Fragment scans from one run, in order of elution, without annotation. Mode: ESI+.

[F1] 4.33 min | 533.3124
strong (>30%): 399.2487 533.3071
medium (5-30%): 125.9023 205.0465 206.0536 288.2763 303.1836 305.1273 321.9389 338.7433 381.2352 397.2409 400.2523 401.3915 530.2806 531.2343
weak (<5%): 64.9833 128.9487 152.0527 157.1003 199.0392 207.0531 211.1079 232.0622 236.1365 284.0194 308.8585 315.2146 316.1092 338.2486 355.2618 380.0711 400.3282 412.0921 495.3527 503.9876

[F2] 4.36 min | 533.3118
strong (>30%): 399.2496 533.3074
medium (5-30%): 240.2089 319.1023 350.8826 381.2384 382.2387 388.3368 397.2375 400.2549 401.6622 448.1754 475.2770
weak (<5%): 140.0553 140.8832 161.0611 176.0860 203.0658 213.0930 214.0490 225.0844 229.0735 288.9826 295.1592 315.2030 337.1112 355.2787 363.8849 364.7434 398.2426 483.8454 487.1299 498.2176 530.3624 531.2769 531.7933

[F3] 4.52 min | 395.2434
strong (>30%): 395.2404
medium (5-30%): 193.0805 207.1330 211.0915 212.0906 309.1652 377.2277 378.2245
weak (<5%): 95.8916 99.0810 109.1008 110.1030 142.8938 161.9972 167.0722 172.8398 191.0431 206.1206 231.1748 235.0002 235.1711 269.2489 278.7396 293.2105 295.2143 299.1943 310.1645 319.1525 331.1636 345.3133 352.1928 376.2088 377.1629 377.3021 392.2455 393.2372

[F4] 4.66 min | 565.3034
strong (>30%): 431.2379 565.2981
medium (5-30%): 130.8268 145.0862 157.0510 166.1295 172.1210 180.1048 181.0970 185.1205 189.0679 203.1517 204.0771 226.9549 234.1377 256.1630 258.1514 318.2928 327.2062 329.2181 333.2122 335.1888 341.2095 345.2506 351.2280 369.2238 370.2456 377.2326 403.2560 413.2315 432.2382 438.6548 477.0758 488.7072 525.1694 563.2828

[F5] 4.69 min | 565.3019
strong (>30%): 565.2944
medium (5-30%): 195.0608 431.2459 432.2426 563.2945
weak (<5%): 71.0215 118.0388 123.0071 135.0002 157.0453 158.9666 165.0335 201.1646 203.0745 204.0769 258.9736 259.0921 292.1670 325.3831 329.1346 360.2393 362.2242 369.2483 385.2361 385.4754 386.0265 389.7463 390.2494 404.2393 413.2319 417.4095 438.1708 461.2295 546.8329 561.8694 562.3224

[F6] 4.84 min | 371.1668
strong (>30%): 72.0501 97.0137 99.0124 103.0645 108.0039 108.0535 120.0650 131.0848 133.1042 134.0954 140.0508 146.1068 153.0655 157.0180 158.0972 173.1329 183.1218 186.9528 190.9221 207.1764 209.0886 218.0928 220.1201 268.2669 275.1301 291.2042 309.1034 309.2084 319.2059 323.1519 325.1824 328.1464 332.8644 338.1722 342.2195 369.3538

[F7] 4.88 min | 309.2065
strong (>30%): 235.1293 309.2039
medium (5-30%): 88.9928 96.9942 107.0896 112.9878 121.0624 131.0000 137.9416 139.0142 142.1313 143.0486 147.1170 148.0305 149.0946 156.0894 163.0809 163.1444 178.8198 183.0764 194.1297 195.1399 209.1107 212.2519 221.1121 223.1300 233.2008 236.1346 249.1411 268.2245 273.1790 291.1916 292.1911 292.2156 305.0547 307.1634

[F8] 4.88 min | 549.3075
strong (>30%): 549.3053
medium (5-30%): 167.0752 297.1876 380.2600 415.2456 487.1136 547.2905
weak (<5%): 78.9767 157.0406 160.9555 177.0491 178.0701 232.1049 247.0779 254.0399 291.1493 305.1312 309.1947 340.1665 345.1658 352.8733 356.2235 360.2314 371.2499 373.2620 383.2365 385.1597 398.1683 413.2408 438.1134 450.1675 464.3473 475.2435 519.5160 524.0667 535.3253

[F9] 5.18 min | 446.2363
strong (>30%): 446.2323
medium (5-30%): 91.0338 100.1316 115.0502 129.0775 148.8887 156.0990 158.9616 173.0909 173.1249 185.2015 188.1109 211.0730 214.1229 217.0861 224.1599 227.1495 240.9962 247.0524 267.1888 283.1728 284.1649 284.9304 315.0624 323.1933 336.2425 352.2299 353.2212 359.2794 366.2465 372.1892 382.2118 384.2065 392.1349 399.1456 415.3100

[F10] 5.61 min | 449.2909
strong (>30%): 449.2854
medium (5-30%): 116.8549 156.0818 157.1055 199.0899 216.0906 217.1041 219.0644 229.1580 232.1170 233.8334 241.9399 244.9489 254.2016 255.9530 267.1827 311.0522 312.2221 323.0365 323.3156 363.1382 367.7226 383.1524 388.2357 417.8120 420.1757 424.1913 434.2975 446.1522 446.8713
weak (<5%): 215.0913 361.3919 446.2316 446.9089

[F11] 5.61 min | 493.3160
strong (>30%): 493.3125
medium (5-30%): 52.9383 109.1092 127.0305 132.9709 142.0577 159.0798 161.0893 169.0797 179.0674 184.1146 187.1135 189.0979 191.0515 193.0871 208.0971 230.1020 243.1203 262.1158 268.0357 290.1550 302.1417 303.1978 311.1961 325.1611 330.2157 332.2368 341.2354 360.2678 362.2626 382.1968 391.1863 408.2272 413.9733 421.2043 470.1807

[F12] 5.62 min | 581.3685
strong (>30%): 581.3643
medium (5-30%): 143.0105 199.0956 206.1551 221.9933 243.2915 244.1109 258.1164 260.1572 275.1265 278.1952 278.2184 287.1490 308.2050 317.1994 322.1500 326.1812 347.1764 355.1687 371.1561 372.2129 379.1990 379.9047 398.9554 420.2409 469.2965 470.1117 500.2688 512.1436 532.1526 547.2248 561.3752 575.3386 579.2747
weak (<5%): 469.2403

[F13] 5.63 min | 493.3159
strong (>30%): 493.3147
medium (5-30%): 111.0406 128.0419 135.0120 155.0641 156.0769 171.0619 175.1276 175.9596 182.0948 183.0737 190.1256 208.1258 229.1761 243.1185 250.1216 261.1532 312.8554 339.1754 355.1874 356.2459 359.2683 360.2842 471.7226
weak (<5%): 161.0524 173.0938 197.2101 233.1156 252.8707 261.8967 271.1630 355.1373 375.3680 404.2279 427.1765 453.0984

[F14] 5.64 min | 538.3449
strong (>30%): 538.3422
medium (5-30%): 126.9116 169.0745 194.1284 199.0871 201.1677 209.0859 213.1109 215.0999 232.0836 239.1037 253.0732 263.1995 274.1205 280.0139 287.1539 299.2014 307.1856 343.2309 345.2470 355.1612 361.2368 391.9700 393.2753 393.7964 401.2559 406.0666 455.1213 466.2489 467.7585 504.2785 507.4881 535.2515 535.3240 536.3237 536.5737

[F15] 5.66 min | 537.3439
strong (>30%): 537.3405
medium (5-30%): 99.0830 127.0350 171.0679 200.1106 235.1286 271.1466 465.9525 534.2999 535.3124
weak (<5%): 97.1001 125.0575 155.0641 171.9567 186.0804 218.0729 229.1068 231.0509 238.1687 270.9991 284.8805 293.1358 317.2208 349.0627 369.2393 377.8780 400.2485 401.2606 402.4413 432.3172 468.8310 498.3609 507.5016 533.3102

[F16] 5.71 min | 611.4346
strong (>30%): 317.2105
medium (5-30%): 92.8623 152.0897 199.0479 199.1518 200.9224 209.0802 214.9279 244.9148 247.1218 249.1344 273.1857 286.8121 286.9536 293.2075 297.0779 318.1826 318.2160 318.9042 319.2222 343.2251 356.0959 359.2060 361.2257 371.0928 404.1761 461.1660 466.2367 473.3193 538.2825 539.2375 548.3244 552.2367 565.2772 567.3031 603.5992

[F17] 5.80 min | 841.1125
strong (>30%): 395.0734 397.0710 431.0478 433.0463
medium (5-30%): 234.7294 257.1330 264.1211 285.1028 319.0254 335.2151 396.0760 398.0682 399.0627 432.0490 434.0449 435.0409 436.0450 441.2105
weak (<5%): 122.0932 258.1584 259.0962 261.1570 269.1550 338.9788 381.2138 394.1013 395.1666 395.2124 431.2372 433.3298 433.7344 434.2900 546.0625 655.7673 675.9651 774.1886

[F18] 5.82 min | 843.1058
strong (>30%): 395.0731 397.0687 431.0485 433.0461
medium (5-30%): 285.1039 396.0718 398.0707 399.0652 432.0497 434.0504 435.0442 437.0258
weak (<5%): 106.0645 192.9796 226.9494 263.1192 269.9130 280.7909 286.1108 288.7673 342.4062 343.9325 386.2430 401.9990 402.8055 419.4995 430.6727 432.8865 433.1750 434.2006 434.2320 437.2376 438.0656 467.1226 684.2747 705.0515

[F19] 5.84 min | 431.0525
strong (>30%): 395.0726 397.0688 431.0496
medium (5-30%): 45.0446 108.0866 126.0386 140.0563 145.0621 158.1072 159.1073 163.2052 197.1289 226.9518 237.1254 278.0422 281.8449 285.1057 316.1764 339.1170 366.2049 381.3914 392.8527 396.0751 398.0735 401.2599 415.0929 424.2401
weak (<5%): 106.9021 193.0952 194.0699 206.1635 238.0272 247.1308 321.1823 387.4279 394.6654

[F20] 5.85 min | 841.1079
strong (>30%): 395.0712 397.0718 431.0482 433.0458
medium (5-30%): 263.1191 313.8874 326.1880 387.0206 396.0755 397.1160 398.0737 399.0722 430.2461 432.0493 434.0530 435.0448 436.0503 437.0352
weak (<5%): 93.0598 147.1140 226.9538 234.0401 272.2092 283.7426 285.0916 286.0941 291.3153 360.3367 365.3560 393.2512 397.2039 398.1524 419.0582 446.2316 511.0132 753.3193

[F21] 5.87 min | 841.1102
strong (>30%): 395.0723 397.0697 431.0454 433.0454 435.0445
medium (5-30%): 196.8718 203.0518 210.2469 258.3079 278.2479 278.3242 307.7436 317.1892 341.2091 378.8071 385.2371 396.0704 398.0735 399.0620 400.0667 400.1960 407.7884 417.2632 419.2740 423.1011 423.9530 429.2351 432.0490 432.7590 433.2564 434.0461 437.0190 512.9313 673.3729 791.4476 800.5214

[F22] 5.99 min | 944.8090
strong (>30%): 410.9449 480.8994 482.8983 484.8964 486.8879
medium (5-30%): 257.9397 315.0133 350.9822 352.9850 408.9498 412.9452 413.9469 444.9197 446.9216 447.9246 448.9156 450.9088 481.9043 483.8981 485.8969 487.8936 488.8910
weak (<5%): 58.0642 185.9971 219.9767 255.9540 266.7856 278.7495 363.9232 386.9700 388.9680 409.9469 411.9440 414.9302 449.9236 484.6541

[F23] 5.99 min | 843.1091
strong (>30%): 385.2295 395.0697 396.0797 397.0687 431.0450 433.0457 435.0421
medium (5-30%): 91.9871 108.1362 165.0409 231.0597 238.1254 277.8265 285.1035 286.1479 287.0914 324.1889 346.2532 365.2228 383.1920 383.2183 386.0885 387.1902 398.0728 399.0689 400.0676 421.1466 429.2544 432.0499 434.0484 436.0522 437.0471 438.1377 438.1919 448.9135 491.0829

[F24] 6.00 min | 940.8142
strong (>30%): 480.8987 482.8963 484.8949
medium (5-30%): 184.0020 255.9520 257.9477 315.0018 350.9885 388.9613 408.9465 410.9427 412.9401 444.9268 446.9178 448.9159 481.8999 483.9009 485.8921 486.8905
weak (<5%): 219.9709 247.2152 306.9342 325.0423 352.0022 352.9890 354.9705 381.0856 408.8502 409.9436 411.9607 413.9428 445.9299 447.9274 450.8988 482.4492 488.8776

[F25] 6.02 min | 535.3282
strong (>30%): 535.3240
medium (5-30%): 129.9679 223.0950 256.2335 264.3213 285.1764 336.2285 339.1409 340.1339 375.2873 376.2873 381.2390 399.7193 533.3049
weak (<5%): 130.1609 139.0307 179.1029 207.1079 294.1967 304.2281 306.1368 306.2483 323.1154 327.3686 330.2015 333.1918 355.2627 357.1747 399.0710 434.0443 435.0547 457.0301 480.8861 483.2998 485.2400 511.8783

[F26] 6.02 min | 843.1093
strong (>30%): 395.0719 397.0692 431.0498 433.0475
medium (5-30%): 192.8716 267.7981 286.1586 304.7143 382.1426 383.1588 383.2194 384.2134 385.2386 386.0958 386.2368 396.0795 398.0747 399.0630 432.0609 434.0502 435.0445 436.0443 437.0402 469.1158 513.3157
weak (<5%): 244.0186 259.9359 260.9509 293.0917 329.2438 355.1165 387.2641 398.7967 441.3020 543.1545 779.7408

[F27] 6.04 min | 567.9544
strong (>30%): 486.8836 531.9831 533.9698 565.9525 567.9468
medium (5-30%): 57.0510 116.0280 154.0545 175.0581 184.0014 186.0018 188.1111 194.0533 204.0288 245.9933 248.0139 253.0699 259.9529 279.0388 284.7359 289.1895 308.0651 337.9454 359.0347 362.9256 414.9241 416.2310 416.8985 452.8906 487.8735 488.8922 496.0045 497.9697 498.0030 535.9605 566.3223

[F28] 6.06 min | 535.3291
strong (>30%): 535.3252
medium (5-30%): 339.1409 375.2833 533.3101
weak (<5%): 129.0663 139.0376 157.0463 163.0741 179.1053 184.0057 199.0618 207.1106 219.9873 223.0982 244.0868 255.1830 267.0806 279.2118 280.1371 286.3435 291.2374 307.9325 357.2796 367.1354 381.2402 383.2480 392.2300 399.2548 401.2667 408.9431 415.9516 427.1312 469.7966 480.8958 517.3134 524.6224

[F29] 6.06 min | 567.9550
strong (>30%): 486.8902 529.9763 531.9754 565.9506 567.9492
medium (5-30%): 143.0659 164.1474 177.8151 184.0017 185.9951 187.1025 196.0129 201.9985 255.9533 281.0338 281.9855 399.0348 400.0731 412.9139 416.2173 416.8980 438.0558 451.8853 452.8849 487.8986 488.8702 493.9985 495.0067 495.9943 496.9951 532.9786 533.9789 541.8652 547.5226 565.2993 566.3157

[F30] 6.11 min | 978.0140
strong (>30%): 431.0498 495.9982 565.9552 567.9526 569.9496 571.9496
medium (5-30%): 112.0208 285.1053 286.1118 308.0589 395.0744 397.0727 399.0618 433.0473 435.0425 438.0435 493.9992 495.0042 496.9905 498.0008 498.9940 529.9777 530.9850 531.9746 532.9761 533.9738 534.9747 535.9724 566.9595 568.9526 570.9558 572.9405 573.9407
weak (<5%): 310.0475 404.0646 499.9980

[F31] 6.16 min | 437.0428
strong (>30%): 434.0502 435.0438
medium (5-30%): 141.0575 263.1223 285.1048 286.1064 396.0726 397.0674 398.0705 399.0693 400.0677 401.0672 437.0390
weak (<5%): 98.0054 106.1299 130.9453 140.0541 142.0475 143.0628 173.0938 176.0494 249.1960 264.1237 265.1193 270.1250 287.0938 310.9152 323.0789 335.2396 342.0667 368.3945 397.2804 398.8228 402.0758 433.0598 435.3367

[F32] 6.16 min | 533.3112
strong (>30%): 433.0466 533.3062
medium (5-30%): 124.0823 141.0537 182.0545 205.0535 227.0869 245.0766 263.1155 268.3257 285.1029 326.9255 337.2471 348.0817 367.1503 382.2301 395.0742 399.2473 400.2594 430.9154 431.0512 432.0574 434.0473 435.0446 435.0982 436.0485 437.0286 449.0489 457.0381 475.0437 493.0103 502.0463 511.0220 513.0085 515.2950 516.2548

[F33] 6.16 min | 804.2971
strong (>30%): 394.2367 395.2383
medium (5-30%): 264.1237 268.9096 269.1354 285.1035 317.8847 325.2149 359.9971 360.0311 361.2329 388.2012 390.1945 391.2170 393.2672 393.3107 395.0696 396.2380 397.2384 398.1985 398.2382 399.0762 399.1396 431.0418 431.0972 433.0440 435.0458 785.5192
weak (<5%): 181.0355 216.1842 256.9920 350.3131 394.1832 396.2945 397.3192 636.0653

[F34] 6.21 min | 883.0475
strong (>30%): 325.0443 327.0421 343.0465
medium (5-30%): 158.9669 183.0360 197.0369 246.9974 263.1183 269.1479 281.9923 326.0500 326.1093 328.0532 338.1030 344.0625 345.0520 347.0540 353.0498 361.0147 363.0200 365.0598 395.0675 407.2739 431.0472 433.0376 435.0125 437.0151 437.9991 439.0108 439.9998 474.2331 476.2656 619.3024 880.0522 881.0404 883.0396

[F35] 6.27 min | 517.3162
strong (>30%): 517.3117
medium (5-30%): 61.9285 135.0836 136.0708 147.0851 157.0393 160.1156 166.0961 178.1443 227.0958 229.9660 243.0865 245.1186 246.1119 253.1142 283.1362 301.1390 326.0623 327.0378 331.1782 340.1992 350.6669 361.1631 362.1663 375.1288 375.1905 384.2678 395.1362 401.2675 426.2264 470.1933 471.1752 480.4811 491.9391 495.3218
weak (<5%): 205.1285

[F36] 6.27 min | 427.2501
strong (>30%): 367.2315 427.2473
medium (5-30%): 105.0725 111.0762 123.1154 157.0355 162.0938 166.0858 173.0937 177.0754 185.9924 203.0747 232.1411 245.1107 253.9255 285.1067 291.1660 291.2067 292.2095 307.1974 308.2223 309.2183 321.0881 323.2437 323.8093 340.1478 344.2569 359.0874 363.1455 366.2351 368.2242 369.2454 393.4211 395.0727 418.2072 425.2198

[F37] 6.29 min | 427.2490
strong (>30%): 367.2275 427.2466
medium (5-30%): 109.1029 111.0720 119.0813 140.0534 141.0749 145.1034 155.0838 156.1091 171.0782 175.1078 185.1340 188.1547 195.1722 196.1187 239.1832 252.0388 255.1320 263.1251 285.1041 297.1084 308.1839 308.2118 308.3341 309.2308 319.1739 335.1851 337.1884 338.0625 339.3994 358.9856 368.2189 395.0699 413.1636 425.2257

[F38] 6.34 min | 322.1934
strong (>30%): 322.1908
medium (5-30%): 105.0643 132.0933 133.9318 157.0729 181.0488 226.0772 257.0270 320.1731
weak (<5%): 58.0566 99.0315 135.0767 147.1211 174.1374 183.1193 193.9532 194.0505 228.1016 255.1893 275.1956 290.1107 295.1289 319.1739 319.2308 320.2200

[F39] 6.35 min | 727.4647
strong (>30%): 395.0707 431.0461 433.0439
medium (5-30%): 124.0768 140.0487 153.1271 154.9748 263.1168 284.1552 285.1083 286.1107 303.2045 315.2016 316.9910 319.1597 321.0790 321.8712 366.2240 371.1728 395.1639 396.0716 396.1536 397.0630 417.8451 424.1951 427.0858 427.2509 430.4444 431.8618 432.0513 435.0544 474.2934 486.8803 550.1894 567.9721 661.8701

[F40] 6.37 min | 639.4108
strong (>30%): 639.4063
medium (5-30%): 143.0536 156.0821 221.0901 225.0912 246.0969 274.2231 316.0817 358.6584 513.2709 530.7449 551.2648
weak (<5%): 133.9874 148.0840 171.0629 175.0582 199.0313 212.0869 227.0543 301.1397 324.1898 327.2428 335.1057 336.9626 368.9760 386.2624 412.2103 495.0040 499.9713 503.2118 509.1177 553.2940 555.2673 569.9292 597.3087 637.6133

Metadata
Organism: Cyanobacteria
Instrument: maXis
Study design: A collection of cyanobacterial samples (plate 31) analysed by LC-MS/MS on a maXis instrument for GNPS molecular networking. Runs are fractions or extracts of different cyanobacterial strains, with no designed comparison between conditions.
Sample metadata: method: maXis instrument
Dataset: Cyanobacterial collection Plate31
Accession: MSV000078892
